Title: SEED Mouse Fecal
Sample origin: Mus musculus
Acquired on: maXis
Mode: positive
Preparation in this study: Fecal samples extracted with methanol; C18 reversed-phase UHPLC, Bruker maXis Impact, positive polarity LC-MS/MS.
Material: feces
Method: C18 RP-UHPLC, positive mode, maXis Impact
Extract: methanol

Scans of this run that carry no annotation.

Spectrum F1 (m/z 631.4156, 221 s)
213.165 , 100 | 185.169 , 86 | 270.151 , 69 | 383.237 , 60 | 340.207 , 41 | 365.226 , 32 | 231.176 , 30 | 187.113 , 29 | 401.247 , 27 | 86.099 , 26

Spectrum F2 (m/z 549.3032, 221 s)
146.085 , 100 | 259.171 , 84 | 263.145 , 48 | 287.167 , 40 | 116.073 , 29 | 120.083 , 26 | 239.180 , 13 | 100.078 , 13 | 260.174 , 13 | 159.095 , 12

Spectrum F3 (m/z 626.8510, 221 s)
577.322 , 100 | 197.133 , 42 | 624.047 , 40 | 578.325 , 36 | 323.179 , 33 | 187.148 , 32 | 156.080 , 31 | 215.144 , 28 | 173.133 , 25 | 120.084 , 24

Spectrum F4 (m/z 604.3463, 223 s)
229.160 , 100 | 219.155 , 33 | 247.150 , 21 | 120.084 , 19 | 230.164 , 14 | 177.059 , 9 | 209.097 , 8 | 415.173 , 8 | 132.105 , 8 | 181.101 , 8

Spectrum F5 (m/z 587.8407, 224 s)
187.148 , 100 | 344.127 , 22 | 86.099 , 18 | 215.144 , 15 | 147.116 , 13 | 229.098 , 12 | 188.152 , 10 | 457.214 , 10 | 260.203 , 9 | 245.139 , 8

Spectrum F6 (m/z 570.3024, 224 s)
120.083 , 100 | 244.171 , 58 | 86.098 , 36 | 229.160 , 28 | 215.145 , 21 | 201.129 , 19 | 317.176 , 18 | 199.185 , 17 | 341.229 , 17 | 136.079 , 17

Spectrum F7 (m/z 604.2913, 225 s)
120.083 , 100 | 165.106 , 62 | 276.141 , 50 | 136.079 , 46 | 215.144 , 28 | 217.141 , 24 | 329.157 , 18 | 259.112 , 15 | 242.087 , 13 | 86.099 , 11

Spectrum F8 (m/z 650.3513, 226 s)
247.135 , 100 | 360.222 , 52 | 250.134 , 41 | 263.145 , 38 | 388.215 , 33 | 120.083 , 32 | 274.145 , 21 | 116.074 , 19 | 229.125 , 18 | 136.080 , 17

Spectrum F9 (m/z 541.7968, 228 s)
86.099 , 100 | 159.095 , 74 | 120.083 , 68 | 110.074 , 64 | 229.161 , 56 | 136.078 , 43 | 215.144 , 40 | 120.047 , 40 | 187.149 , 33 | 197.131 , 28

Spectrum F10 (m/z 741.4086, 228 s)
371.179 , 100 | 284.146 , 61 | 557.285 , 55 | 274.146 , 39 | 263.146 , 36 | 187.113 , 35 | 555.303 , 34 | 256.149 , 32 | 558.286 , 23 | 372.181 , 21

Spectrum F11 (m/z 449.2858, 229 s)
120.083 , 100 | 86.099 , 50 | 199.185 , 44 | 223.114 , 32 | 227.181 , 17 | 173.133 , 12 | 233.171 , 11 | 121.087 , 9 | 136.079 , 8 | 143.085 , 7

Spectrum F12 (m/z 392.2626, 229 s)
120.084 , 100 | 86.099 , 51 | 357.104 , 29 | 297.083 , 19 | 233.170 , 16 | 199.185 , 14 | 279.175 , 14 | 377.289 , 12 | 149.064 , 8 | 121.087 , 8

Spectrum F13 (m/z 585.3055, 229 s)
166.054 , 100 | 585.305 , 29 | 295.173 , 20 | 138.058 , 14 | 120.083 , 12 | 200.143 , 10 | 86.099 , 9 | 167.057 , 8 | 122.063 , 7 | 541.277 , 7

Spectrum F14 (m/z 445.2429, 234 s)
250.149 , 100 | 137.063 , 67 | 267.176 , 56 | 179.074 , 17 | 251.152 , 17 | 268.179 , 10 | 72.083 , 8 | 138.066 , 6 | 445.243 , 5 | 120.083 , 2

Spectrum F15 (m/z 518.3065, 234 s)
173.132 , 100 | 86.099 , 33 | 201.127 , 25 | 120.084 , 24 | 175.123 , 20 | 174.135 , 15 | 180.106 , 12 | 271.183 , 10 | 270.117 , 10 | 288.127 , 9

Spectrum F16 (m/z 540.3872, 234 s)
229.160 , 100 | 213.165 , 47 | 185.169 , 39 | 230.164 , 10 | 86.099 , 9 | 328.232 , 8 | 197.133 , 6 | 169.137 , 6 | 70.068 , 6 | 201.128 , 5

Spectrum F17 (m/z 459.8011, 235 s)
120.084 , 100 | 86.099 , 56 | 110.074 , 49 | 233.170 , 28 | 237.140 , 17 | 185.169 , 17 | 209.144 , 16 | 147.116 , 16 | 251.158 , 15 | 199.186 , 14

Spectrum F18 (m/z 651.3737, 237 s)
359.204 , 100 | 387.199 , 61 | 264.129 , 61 | 341.194 , 54 | 282.140 , 46 | 369.189 , 43 | 311.183 , 43 | 377.216 , 33 | 500.286 , 30 | 339.177 , 30

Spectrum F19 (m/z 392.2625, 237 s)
120.083 , 100 | 233.170 , 24 | 86.098 , 22 | 121.086 , 7 | 245.192 , 6 | 137.063 , 5 | 359.275 , 4 | 377.286 , 4 | 234.173 , 3 | 261.163 , 3

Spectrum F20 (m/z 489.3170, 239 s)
233.170 , 100 | 261.165 , 46 | 120.084 , 40 | 86.099 , 23 | 116.074 , 19 | 229.160 , 18 | 234.173 , 16 | 262.168 , 10 | 263.145 , 5 | 199.185 , 4

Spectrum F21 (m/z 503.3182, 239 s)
120.084 , 100 | 86.099 , 36 | 159.096 , 35 | 136.078 , 24 | 175.124 , 21 | 201.127 , 21 | 188.075 , 19 | 110.073 , 17 | 170.063 , 17 | 207.117 , 16

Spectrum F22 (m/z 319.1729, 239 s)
148.079 , 100 | 166.090 , 74 | 194.085 , 53 | 176.074 , 26 | 106.069 , 12 | 149.083 , 12 | 167.094 , 10 | 134.064 , 10 | 120.084 , 8 | 110.074 , 8

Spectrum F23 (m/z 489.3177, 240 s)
233.170 , 100 | 120.084 , 58 | 261.165 , 43 | 86.099 , 33 | 116.073 , 25 | 229.160 , 19 | 234.173 , 17 | 262.168 , 8 | 121.087 , 6 | 230.162 , 3

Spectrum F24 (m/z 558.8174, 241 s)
200.144 , 100 | 228.140 , 46 | 159.094 , 38 | 234.150 , 32 | 86.100 , 27 | 155.121 , 25 | 141.105 , 19 | 183.117 , 19 | 120.084 , 17 | 263.144 , 17

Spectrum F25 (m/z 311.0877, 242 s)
156.080 , 100 | 156.015 , 42 | 108.047 , 39 | 311.087 , 19 | 92.052 , 18 | 245.109 , 13 | 154.064 , 10 | 218.027 , 10 | 173.062 , 10 | 155.072 , 8

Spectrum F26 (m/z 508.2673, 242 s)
244.114 , 100 | 159.095 , 94 | 130.068 , 80 | 227.086 , 42 | 170.065 , 41 | 120.084 , 25 | 184.115 , 23 | 166.090 , 22 | 199.091 , 19 | 132.083 , 17

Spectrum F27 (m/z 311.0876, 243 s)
156.080 , 100 | 108.047 , 44 | 156.015 , 38 | 92.052 , 19 | 311.087 , 15 | 245.109 , 12 | 154.065 , 10 | 173.062 , 10 | 218.028 , 8 | 155.072 , 8

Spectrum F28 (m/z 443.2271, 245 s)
177.059 , 100 | 145.031 , 35 | 267.176 , 19 | 250.149 , 14 | 178.062 , 11 | 117.036 , 6 | 137.062 , 4 | 146.035 , 3 | 120.084 , 3 | 149.063 , 3

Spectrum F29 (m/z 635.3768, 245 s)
120.084 , 100 | 267.155 , 64 | 295.151 , 48 | 173.096 , 46 | 145.100 , 29 | 378.189 , 25 | 166.090 , 22 | 396.201 , 22 | 186.128 , 16 | 268.159 , 14

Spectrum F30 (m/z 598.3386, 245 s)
86.099 , 100 | 229.160 , 66 | 462.280 , 65 | 159.095 , 55 | 110.074 , 35 | 263.145 , 34 | 120.084 , 32 | 337.260 , 32 | 141.105 , 30 | 295.172 , 26
